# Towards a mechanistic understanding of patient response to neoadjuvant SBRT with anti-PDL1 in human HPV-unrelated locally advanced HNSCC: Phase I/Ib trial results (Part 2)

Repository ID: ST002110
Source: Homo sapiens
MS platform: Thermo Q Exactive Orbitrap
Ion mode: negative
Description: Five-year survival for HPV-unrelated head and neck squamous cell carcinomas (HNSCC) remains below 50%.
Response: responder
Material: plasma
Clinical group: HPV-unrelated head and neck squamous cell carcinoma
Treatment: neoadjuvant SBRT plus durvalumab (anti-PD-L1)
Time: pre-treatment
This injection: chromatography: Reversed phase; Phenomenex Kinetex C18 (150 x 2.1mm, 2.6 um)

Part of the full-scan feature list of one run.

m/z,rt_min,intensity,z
161.893,3.85,2.4e5,-
158.892,3.85,2.3e5,-
200.892,3.85,1.9e5,-
114.935,3.86,2.0e5,-
134.893,3.91,8.2e6,-
136.890,3.91,2.8e6,-
191.019,3.91,2.5e6,1
65.013,3.91,1.5e6,-
135.893,3.91,9.1e5,-
96.968,3.91,9.0e5,-
132.899,3.91,3.9e5,-
137.890,3.91,2.9e5,1
216.853,3.96,3.9e5,-
294.831,3.96,2.6e5,1
348.000,3.96,2.0e5,-
195.905,3.96,1.9e5,-
194.905,3.99,1.2e6,-
92.024,4.01,8.7e5,-
160.892,4.03,4.5e5,-
158.892,4.04,2.3e5,-
127.000,4.10,8.2e5,1
141.016,4.10,6.0e5,1
84.989,4.10,2.8e5,-
91.029,4.11,1.2e6,-
112.984,4.13,1.2e6,1
82.028,4.13,8.6e5,-
162.967,4.13,2.2e5,-
109.039,4.14,8.3e5,1
97.039,4.14,3.6e5,1
136.050,4.14,2.4e5,1
148.050,4.14,1.9e5,1
172.957,4.18,2.5e5,-
140.985,4.19,1.9e5,-
74.023,4.75,2.2e5,-
